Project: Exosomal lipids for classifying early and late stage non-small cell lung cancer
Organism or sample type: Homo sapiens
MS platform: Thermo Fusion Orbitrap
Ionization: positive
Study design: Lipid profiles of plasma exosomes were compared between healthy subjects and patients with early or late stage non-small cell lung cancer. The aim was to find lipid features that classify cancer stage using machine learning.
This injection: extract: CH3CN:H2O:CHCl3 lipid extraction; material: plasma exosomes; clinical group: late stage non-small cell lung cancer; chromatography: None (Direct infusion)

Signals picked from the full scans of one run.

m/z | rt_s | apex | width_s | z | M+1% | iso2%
420.270 | 123 | 2.8e4 | 38 | - | - | -
802.556 | 123 | 2.7e4 | 38 | - | - | -
398.363 | 128 | 4.9e4 | 156 | - | - | -
373.351 | 128 | 3.7e4 | 75 | - | - | -
465.143 | 128 | 3.5e4 | 65 | - | - | -
1021.337 | 128 | 3.4e4 | 97 | - | - | -
1216.834 | 134 | 5.2e4 | 32 | - | - | -
738.676 | 134 | 3.7e4 | 86 | - | - | -
355.070 | 139 | 1.6e5 | 237 | - | - | -
173.450 | 139 | 1.6e5 | 65 | - | - | -
300.202 | 144 | 1.7e6 | 32 | - | - | -
760.585 | 144 | 1.4e5 | 59 | - | - | -
858.247 | 144 | 8.3e4 | 243 | - | - | -
760.681 | 144 | 4.2e4 | 54 | - | - | -
703.600 | 144 | 3.6e4 | 54 | - | - | -
204.093 | 144 | 3.2e4 | 81 | - | - | -
642.603 | 144 | 3.0e4 | 102 | - | - | -
446.120 | 150 | 1.3e5 | 232 | - | - | -
1216.754 | 150 | 7.2e4 | 48 | - | - | -
367.336 | 150 | 3.1e4 | 65 | - | - | -
490.869 | 155 | 4.0e4 | 59 | - | - | -
846.754 | 155 | 3.9e4 | 38 | - | - | -
1215.746 | 155 | 3.1e4 | 38 | - | - | -
675.569 | 161 | 3.6e4 | 102 | - | - | -
774.697 | 161 | 3.3e4 | 32 | - | - | -
430.088 | 166 | 4.0e4 | 38 | - | - | -
834.754 | 166 | 3.5e4 | 48 | - | - | -
900.801 | 171 | 1.9e5 | 32 | - | - | -
475.411 | 171 | 3.3e4 | 48 | - | - | -
385.194 | 188 | 2.1e5 | 243 | - | - | -
337.235 | 188 | 1.6e5 | 243 | - | - | -
355.368 | 188 | 3.8e4 | 140 | - | - | -
646.401 | 193 | 1.4e5 | 237 | - | - | -
782.760 | 193 | 4.0e4 | 54 | - | - | -
687.548 | 193 | 4.0e4 | 113 | - | - | -
813.684 | 193 | 3.4e4 | 32 | - | - | -
300.202 | 198 | 2.1e6 | 65 | - | - | -
760.822 | 204 | 5.1e4 | 38 | - | - | -
377.266 | 204 | 4.7e4 | 156 | - | - | -
811.287 | 209 | 1.3e5 | 237 | - | - | -
702.413 | 209 | 5.9e4 | 183 | - | - | -
163.075 | 209 | 3.5e4 | 38 | - | - | -
752.538 | 214 | 6.7e5 | 237 | 1 | 51 | -
874.786 | 214 | 2.8e5 | 243 | - | - | -
900.801 | 214 | 2.3e5 | 81 | - | - | -
902.817 | 214 | 2.2e5 | 81 | 1 | 72 | -
848.770 | 214 | 9.1e4 | 237 | - | - | -
906.848 | 214 | 4.2e4 | 54 | - | - | -
547.403 | 214 | 3.7e4 | 38 | - | - | -
681.484 | 220 | 8.8e5 | 167 | 1 | 19 | -
675.678 | 220 | 4.1e5 | 243 | 1 | 52 | -
754.617 | 220 | 4.0e5 | 243 | - | - | -
363.213 | 220 | 3.0e5 | 243 | - | - | -
369.352 | 220 | 2.7e5 | 237 | - | - | -
228.269 | 220 | 2.2e5 | 118 | - | - | -
463.146 | 220 | 2.0e5 | 243 | - | - | -
760.585 | 220 | 1.7e5 | 81 | - | - | -
898.786 | 220 | 1.4e5 | 243 | 1 | 57 | -
429.089 | 220 | 1.1e5 | 243 | - | - | -
758.222 | 220 | 8.6e4 | 243 | - | - | -
560.364 | 220 | 7.8e4 | 243 | - | - | -
259.282 | 220 | 4.9e4 | 194 | - | - | -
691.622 | 220 | 4.5e4 | 70 | - | - | -
808.585 | 220 | 3.9e4 | 38 | - | - | -
692.443 | 220 | 3.8e4 | 75 | - | - | -
320.170 | 225 | 7.5e5 | 243 | - | - | -
536.165 | 225 | 2.7e5 | 243 | - | - | -
529.399 | 225 | 1.8e5 | 243 | - | - | -
602.375 | 225 | 1.4e5 | 178 | - | - | -
686.439 | 225 | 1.1e5 | 237 | - | - | -
470.296 | 225 | 6.2e4 | 172 | - | - | -
298.186 | 225 | 4.9e4 | 183 | - | - | -
478.844 | 231 | 5.0e4 | 48 | - | - | -
410.472 | 231 | 3.6e4 | 27 | - | - | -
640.624 | 236 | 2.2e5 | 243 | - | - | -
872.770 | 236 | 1.3e5 | 243 | - | - | -
505.156 | 236 | 1.0e5 | 243 | - | - | -
299.162 | 236 | 5.9e4 | 92 | - | - | -
230.248 | 241 | 2.8e5 | 243 | - | - | -
258.279 | 241 | 2.7e5 | 237 | - | - | -
666.618 | 241 | 2.6e5 | 243 | - | - | -
876.802 | 241 | 2.6e5 | 156 | 1 | 72 | 19
339.345 | 241 | 2.5e5 | 243 | - | - | -
685.436 | 241 | 2.4e5 | 232 | - | - | -
167.070 | 241 | 1.6e5 | 92 | - | - | -
850.786 | 241 | 1.0e5 | 237 | - | - | -
1194.818 | 241 | 9.3e4 | 237 | - | - | -
627.612 | 241 | 8.8e4 | 162 | - | - | -
177.091 | 241 | 6.7e4 | 70 | - | - | -
217.083 | 241 | 6.3e4 | 59 | - | - | -
698.681 | 241 | 6.2e4 | 124 | - | - | -
237.185 | 241 | 5.8e4 | 32 | - | - | -
275.162 | 241 | 5.2e4 | 48 | - | - | -
374.326 | 241 | 4.7e4 | 108 | - | - | -
628.588 | 241 | 4.2e4 | 43 | - | - | -
680.480 | 247 | 1.9e6 | 172 | - | - | -
600.230 | 247 | 1.8e6 | 243 | 1 | 24 | 18
810.283 | 247 | 5.8e5 | 243 | 1 | 39 | 24
342.152 | 247 | 3.2e5 | 243 | - | - | -
316.212 | 247 | 3.1e5 | 243 | - | - | -
279.093 | 247 | 3.0e5 | 243 | - | - | -
655.643 | 247 | 1.9e5 | 243 | - | - | -
196.105 | 247 | 1.8e5 | 75 | - | - | -
829.799 | 247 | 1.6e5 | 243 | - | - | -
371.316 | 247 | 1.5e5 | 243 | - | - | -
305.157 | 247 | 1.1e5 | 43 | - | - | -
261.131 | 247 | 9.9e4 | 92 | - | - | -
302.269 | 247 | 9.4e4 | 92 | - | - | -
726.697 | 247 | 8.9e4 | 243 | - | - | -
696.438 | 247 | 8.1e4 | 32 | - | - | -
1216.628 | 247 | 7.1e4 | 43 | - | - | -
698.666 | 247 | 7.0e4 | 81 | - | - | -
648.417 | 247 | 6.4e4 | 237 | - | - | -
299.306 | 247 | 5.9e4 | 92 | - | - | -
377.233 | 247 | 5.6e4 | 97 | - | - | -
614.572 | 247 | 5.5e4 | 237 | - | - | -
355.368 | 247 | 4.5e4 | 27 | - | - | -
647.404 | 247 | 4.2e4 | 194 | - | - | -
207.174 | 252 | 1.2e5 | 65 | - | - | -
684.203 | 252 | 1.1e5 | 237 | - | - | -
297.206 | 252 | 6.6e4 | 54 | - | - | -
574.380 | 252 | 5.3e4 | 92 | - | - | -
270.279 | 257 | 4.5e5 | 237 | - | - | -
225.112 | 257 | 2.3e5 | 43 | - | - | -
269.138 | 257 | 1.5e5 | 43 | - | - | -
331.224 | 257 | 1.3e5 | 54 | - | - | -
265.180 | 257 | 1.1e5 | 43 | - | - | -
186.222 | 257 | 9.4e4 | 118 | - | - | -
1216.711 | 257 | 8.9e4 | 32 | - | - | -
447.347 | 257 | 8.3e4 | 243 | - | - | -
734.453 | 257 | 7.6e4 | 237 | - | - | -
303.193 | 257 | 7.3e4 | 54 | - | - | -
754.545 | 257 | 7.0e4 | 156 | - | - | -
209.154 | 257 | 6.6e4 | 97 | - | - | -
388.254 | 263 | 3.2e6 | 32 | 1 | 17 | -
432.280 | 263 | 3.0e6 | 38 | 1 | 19 | -
300.202 | 263 | 2.7e6 | 48 | - | - | -
244.263 | 263 | 2.6e6 | 97 | 1 | 14 | -
288.290 | 263 | 2.6e6 | 118 | 1 | 16 | -
344.228 | 263 | 2.6e6 | 38 | 1 | 13 | -
476.307 | 263 | 2.3e6 | 38 | 1 | 19 | -
219.174 | 263 | 2.2e6 | 59 | 1 | 14 | -
195.102 | 263 | 2.0e6 | 65 | - | - | -
529.462 | 263 | 2.0e6 | 22 | 1 | 35 | 6
193.122 | 263 | 1.9e6 | 48 | 1 | 10 | -
520.333 | 263 | 1.3e6 | 65 | 1 | 22 | -
548.504 | 263 | 1.3e6 | 22 | 1 | 40 | -
221.154 | 263 | 1.2e6 | 43 | 1 | 16 | -
368.425 | 263 | 1.2e6 | 32 | 1 | 25 | -
338.342 | 263 | 1.2e6 | 243 | - | - | -
283.175 | 263 | 1.0e6 | 237 | - | - | -
327.201 | 263 | 9.9e5 | 38 | - | - | -
663.454 | 263 | 9.8e5 | 151 | 1 | 53 | -
272.295 | 263 | 9.4e5 | 97 | 1 | 17 | -
564.359 | 263 | 8.4e5 | 65 | 1 | 27 | -
316.321 | 263 | 8.2e5 | 97 | 1 | 20 | -
235.169 | 263 | 8.1e5 | 86 | - | - | -
516.302 | 263 | 6.6e5 | 38 | 1 | 22 | -
560.328 | 263 | 6.4e5 | 38 | 1 | 25 | -
472.275 | 263 | 6.0e5 | 32 | - | - | -
371.228 | 263 | 5.9e5 | 38 | - | - | -
604.354 | 263 | 5.0e5 | 65 | - | - | -
209.117 | 263 | 4.6e5 | 59 | 1 | 12 | -
249.185 | 263 | 4.2e5 | 38 | - | - | -
654.640 | 263 | 4.0e5 | 243 | - | - | -
578.514 | 263 | 4.0e5 | 22 | 1 | 43 | -
428.249 | 263 | 3.8e5 | 22 | - | - | -
682.671 | 263 | 3.8e5 | 237 | - | - | -
304.285 | 263 | 3.6e5 | 81 | 1 | 18 | -
272.258 | 263 | 3.5e5 | 38 | - | - | -
608.385 | 263 | 3.5e5 | 70 | - | - | -
696.687 | 263 | 3.4e5 | 183 | 1 | 49 | -
473.399 | 263 | 3.3e5 | 22 | - | - | -
668.655 | 263 | 3.2e5 | 243 | 1 | 47 | -
648.380 | 263 | 3.2e5 | 70 | - | - | -
710.702 | 263 | 3.1e5 | 199 | 1 | 43 | -
902.817 | 263 | 3.1e5 | 48 | - | - | -
179.107 | 263 | 3.0e5 | 59 | - | - | -
161.096 | 263 | 2.9e5 | 86 | - | - | -
255.159 | 263 | 2.7e5 | 38 | - | - | -
724.718 | 263 | 2.7e5 | 178 | - | - | -
620.561 | 263 | 2.6e5 | 22 | 1 | 30 | -
277.216 | 263 | 2.6e5 | 32 | - | - | -
714.588 | 263 | 2.5e5 | 243 | - | - | -
608.473 | 263 | 2.5e5 | 22 | - | - | -
384.223 | 263 | 2.2e5 | 22 | - | - | -
583.470 | 263 | 2.2e5 | 43 | 1 | 39 | -
239.128 | 263 | 2.1e5 | 59 | - | - | -
875.789 | 263 | 2.1e5 | 243 | - | - | -
271.154 | 263 | 2.1e5 | 38 | - | - | -
283.190 | 263 | 2.1e5 | 48 | - | - | -
291.195 | 263 | 2.0e5 | 54 | - | - | -
650.572 | 263 | 2.0e5 | 22 | - | - | -
738.733 | 263 | 2.0e5 | 237 | - | - | -
564.499 | 263 | 1.9e5 | 22 | - | - | -
415.254 | 263 | 1.9e5 | 43 | - | - | -
217.159 | 263 | 1.9e5 | 38 | - | - | -
223.133 | 263 | 1.9e5 | 43 | - | - | -
386.238 | 263 | 1.9e5 | 43 | - | - | -
652.500 | 263 | 1.9e5 | 22 | - | - | -
